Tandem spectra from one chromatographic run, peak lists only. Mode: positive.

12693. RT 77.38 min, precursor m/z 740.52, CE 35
599.33 | 20; 600.07 | 100

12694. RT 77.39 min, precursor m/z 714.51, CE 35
572.99 | 100

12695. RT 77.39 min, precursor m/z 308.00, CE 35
289.80 | 100; 290.74 | 58

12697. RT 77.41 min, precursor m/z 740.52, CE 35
599.00 | 100

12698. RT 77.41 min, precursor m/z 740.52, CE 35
599.95 | 100; 740.87 | 3

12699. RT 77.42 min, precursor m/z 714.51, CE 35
573.00 | 100

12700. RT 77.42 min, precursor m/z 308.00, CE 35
266.32 | 100; 279.72 | 19; 290.95 | 28

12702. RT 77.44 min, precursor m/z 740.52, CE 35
599.03 | 100

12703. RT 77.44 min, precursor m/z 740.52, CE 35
599.38 | 23; 600.03 | 100

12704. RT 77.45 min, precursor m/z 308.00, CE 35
176.81 | 100; 266.80 | 82; 290.83 | 28; 299.76 | 67

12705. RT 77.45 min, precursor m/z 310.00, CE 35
167.83 | 9; 245.29 | 11; 283.82 | 12; 291.87 | 100; 292.72 | 58

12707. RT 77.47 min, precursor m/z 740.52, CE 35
599.03 | 100

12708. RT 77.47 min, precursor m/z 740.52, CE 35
599.34 | 18; 600.03 | 100

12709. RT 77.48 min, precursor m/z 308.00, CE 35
279.33 | 31; 287.29 | 100

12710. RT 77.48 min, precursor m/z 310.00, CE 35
267.29 | 36; 273.98 | 68; 282.94 | 48; 283.73 | 77; 297.20 | 100

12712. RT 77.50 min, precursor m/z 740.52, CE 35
598.99 | 100

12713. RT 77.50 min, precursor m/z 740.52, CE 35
599.96 | 100; 740.81 | 4

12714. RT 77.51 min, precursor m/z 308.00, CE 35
266.79 | 58; 287.74 | 100; 289.75 | 99; 290.76 | 84

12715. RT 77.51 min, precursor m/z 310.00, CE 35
113.85 | 26; 268.05 | 32; 268.79 | 83; 279.93 | 43; 289.74 | 39; 292.72 | 100

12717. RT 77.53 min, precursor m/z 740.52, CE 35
599.00 | 100

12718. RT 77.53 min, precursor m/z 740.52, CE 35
599.24 | 12; 600.01 | 100; 740.75 | 4

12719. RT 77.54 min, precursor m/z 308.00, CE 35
265.32 | 60; 277.81 | 17; 279.72 | 100; 280.77 | 49; 287.92 | 8

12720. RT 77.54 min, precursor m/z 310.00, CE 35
268.80 | 26; 273.78 | 63; 281.79 | 100; 291.81 | 66

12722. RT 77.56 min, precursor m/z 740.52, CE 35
599.04 | 100

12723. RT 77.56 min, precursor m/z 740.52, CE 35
599.97 | 100; 740.75 | 3

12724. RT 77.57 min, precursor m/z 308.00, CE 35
139.89 | 26; 265.78 | 41; 279.23 | 40; 279.99 | 93; 289.77 | 100; 290.93 | 10

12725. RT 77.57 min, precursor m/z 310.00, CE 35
135.84 | 6; 281.69 | 100; 289.31 | 66; 292.04 | 18; 292.88 | 42; 300.26 | 15

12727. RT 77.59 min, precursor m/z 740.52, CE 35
599.05 | 100

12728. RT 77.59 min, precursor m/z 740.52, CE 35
599.26 | 18; 600.07 | 100; 740.85 | 3

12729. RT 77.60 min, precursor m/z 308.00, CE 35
185.83 | 10; 271.73 | 13; 289.79 | 100; 305.32 | 60; 305.95 | 23

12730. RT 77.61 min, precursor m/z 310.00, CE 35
213.77 | 29; 258.82 | 100; 289.69 | 20

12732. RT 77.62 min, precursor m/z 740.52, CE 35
599.01 | 100

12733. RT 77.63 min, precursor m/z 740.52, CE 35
599.92 | 100; 740.83 | 4

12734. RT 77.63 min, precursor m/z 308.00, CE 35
222.80 | 46; 248.73 | 16; 290.77 | 100; 300.84 | 16

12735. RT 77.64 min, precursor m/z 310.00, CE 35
251.88 | 4; 265.83 | 17; 274.02 | 15; 282.88 | 8; 292.22 | 100; 293.03 | 7

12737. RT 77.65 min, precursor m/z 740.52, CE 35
599.05 | 100

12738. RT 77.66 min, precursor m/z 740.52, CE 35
599.27 | 12; 600.00 | 100; 740.82 | 5

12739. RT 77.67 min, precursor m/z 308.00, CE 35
266.75 | 40; 272.88 | 100

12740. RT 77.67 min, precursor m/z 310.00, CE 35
177.79 | 4; 212.01 | 13; 221.04 | 9; 250.80 | 16; 281.98 | 17; 282.76 | 9
288.80 | 100

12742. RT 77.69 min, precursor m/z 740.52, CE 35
599.02 | 100

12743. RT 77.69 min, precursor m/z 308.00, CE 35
279.95 | 100; 280.83 | 38; 281.94 | 14

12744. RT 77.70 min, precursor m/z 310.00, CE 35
150.85 | 33; 249.81 | 6; 280.95 | 7; 288.91 | 100; 292.00 | 23

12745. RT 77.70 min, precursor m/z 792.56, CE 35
334.92 | 4; 594.99 | 8; 613.03 | 100; 756.87 | 11; 774.14 | 8; 774.88 | 4

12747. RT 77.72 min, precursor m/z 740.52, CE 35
598.97 | 100

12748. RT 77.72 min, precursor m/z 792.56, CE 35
334.76 | 5; 595.04 | 8; 613.05 | 100; 757.12 | 8; 773.76 | 4; 774.56 | 9

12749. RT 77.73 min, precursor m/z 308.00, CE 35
265.90 | 100; 279.78 | 57

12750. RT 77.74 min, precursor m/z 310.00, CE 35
221.89 | 12; 241.94 | 12; 267.78 | 26; 281.75 | 100; 282.70 | 51; 288.89 | 48
289.74 | 41; 294.82 | 18; 306.79 | 29

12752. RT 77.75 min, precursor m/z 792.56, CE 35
334.86 | 5; 595.08 | 9; 613.04 | 100; 756.35 | 2; 757.09 | 7; 774.49 | 13

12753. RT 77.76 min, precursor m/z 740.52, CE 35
599.06 | 100

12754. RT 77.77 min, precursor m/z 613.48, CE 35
334.84 | 1; 414.86 | 1; 503.05 | 1; 595.03 | 7; 596.09 | 2; 613.08 | 100

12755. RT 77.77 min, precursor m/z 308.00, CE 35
197.82 | 68; 247.88 | 100

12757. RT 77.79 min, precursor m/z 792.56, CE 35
334.86 | 5; 595.07 | 9; 613.02 | 100; 757.08 | 8; 773.62 | 5; 774.62 | 8

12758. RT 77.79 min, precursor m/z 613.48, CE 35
414.83 | 15; 521.13 | 10; 595.04 | 100; 596.01 | 35

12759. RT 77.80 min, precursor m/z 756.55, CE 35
755.98 | 100

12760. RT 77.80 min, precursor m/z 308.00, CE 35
249.80 | 57; 279.76 | 56; 289.71 | 100

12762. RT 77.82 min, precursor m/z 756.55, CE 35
756.02 | 100; 756.98 | 3

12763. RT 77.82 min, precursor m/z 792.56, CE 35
334.88 | 5; 595.13 | 8; 613.02 | 100; 756.86 | 10; 774.03 | 6; 774.80 | 6

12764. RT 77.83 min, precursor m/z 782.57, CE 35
502.23 | 76; 519.85 | 100

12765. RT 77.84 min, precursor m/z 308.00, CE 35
265.73 | 63; 279.79 | 58; 290.78 | 100

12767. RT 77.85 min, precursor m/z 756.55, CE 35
499.94 | 100

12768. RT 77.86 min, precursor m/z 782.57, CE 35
782.00 | 100

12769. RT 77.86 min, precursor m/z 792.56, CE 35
334.83 | 5; 595.11 | 9; 613.06 | 100; 756.86 | 9; 772.94 | 2; 773.85 | 2
774.64 | 9

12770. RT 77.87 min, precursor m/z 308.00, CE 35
236.02 | 33; 279.74 | 88; 291.82 | 100

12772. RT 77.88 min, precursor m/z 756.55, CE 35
755.99 | 100; 756.97 | 2

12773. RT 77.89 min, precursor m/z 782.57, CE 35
502.11 | 100

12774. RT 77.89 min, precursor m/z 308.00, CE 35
212.88 | 46; 219.80 | 100; 266.81 | 53; 288.68 | 16; 290.78 | 41; 298.77 | 66
305.95 | 15

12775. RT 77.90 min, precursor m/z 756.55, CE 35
442.86 | 1; 460.81 | 1; 478.94 | 1; 721.05 | 1; 739.15 | 2; 756.92 | 100

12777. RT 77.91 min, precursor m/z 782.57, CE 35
501.98 | 100; 782.94 | 96

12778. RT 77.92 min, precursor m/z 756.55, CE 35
756.00 | 100; 757.05 | 2

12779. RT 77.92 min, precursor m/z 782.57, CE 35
782.99 | 100

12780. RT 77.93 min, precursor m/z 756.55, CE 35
460.97 | 41; 478.69 | 62; 500.03 | 38; 739.02 | 100

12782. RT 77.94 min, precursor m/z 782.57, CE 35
501.80 | 100

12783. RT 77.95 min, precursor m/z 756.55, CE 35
755.99 | 100

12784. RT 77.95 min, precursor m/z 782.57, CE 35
783.01 | 100

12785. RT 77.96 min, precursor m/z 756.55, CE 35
479.05 | 3; 739.07 | 4; 756.35 | 100

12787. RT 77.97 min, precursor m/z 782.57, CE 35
501.90 | 100

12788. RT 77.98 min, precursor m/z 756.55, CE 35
755.99 | 100

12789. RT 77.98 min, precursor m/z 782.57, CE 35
503.10 | 1; 782.97 | 100

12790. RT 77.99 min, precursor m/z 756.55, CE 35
739.07 | 1; 756.95 | 100

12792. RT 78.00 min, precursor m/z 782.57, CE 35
501.88 | 95; 519.95 | 100

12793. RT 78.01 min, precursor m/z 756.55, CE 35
756.01 | 100; 757.01 | 2

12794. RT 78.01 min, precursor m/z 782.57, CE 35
502.98 | 1; 782.92 | 100

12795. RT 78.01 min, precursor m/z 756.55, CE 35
756.90 | 100

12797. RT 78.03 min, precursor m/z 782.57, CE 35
502.11 | 25; 782.96 | 100

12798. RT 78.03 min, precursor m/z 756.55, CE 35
499.86 | 29; 756.90 | 100

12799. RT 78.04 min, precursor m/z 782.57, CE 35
782.97 | 100

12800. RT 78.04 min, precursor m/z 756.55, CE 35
497.01 | 3; 756.38 | 100

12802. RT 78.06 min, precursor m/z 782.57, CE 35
781.94 | 100; 782.97 | 3

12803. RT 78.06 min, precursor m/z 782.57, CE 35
782.99 | 100

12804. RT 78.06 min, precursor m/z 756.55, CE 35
755.99 | 100; 756.94 | 3

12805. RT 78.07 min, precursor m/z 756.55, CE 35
461.03 | 1; 478.87 | 1; 497.17 | 1; 499.79 | 1; 500.87 | 1; 502.03 | 1
511.00 | 1; 637.01 | 1; 738.86 | 1; 756.46 | 100

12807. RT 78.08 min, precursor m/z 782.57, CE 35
502.11 | 100

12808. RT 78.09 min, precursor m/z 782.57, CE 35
503.01 | 100

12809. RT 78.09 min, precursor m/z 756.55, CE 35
500.02 | 100

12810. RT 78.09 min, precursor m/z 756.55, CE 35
756.93 | 100

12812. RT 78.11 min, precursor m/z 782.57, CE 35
502.11 | 100

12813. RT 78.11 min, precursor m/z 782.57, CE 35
519.95 | 100

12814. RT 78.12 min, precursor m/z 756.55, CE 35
756.02 | 100; 757.05 | 3

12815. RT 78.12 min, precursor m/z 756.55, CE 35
496.97 | 6; 756.23 | 100

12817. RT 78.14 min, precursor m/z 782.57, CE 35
519.92 | 76; 782.79 | 100

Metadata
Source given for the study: Solanum lycopersicum
Acquired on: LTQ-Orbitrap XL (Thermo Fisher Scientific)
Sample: organism: Solanum lycopersicum; dev stage: stage 4 fruit; ecotype: Micro-Tom; tissue: fruit; cultivar: Micro-Tom
Dataset: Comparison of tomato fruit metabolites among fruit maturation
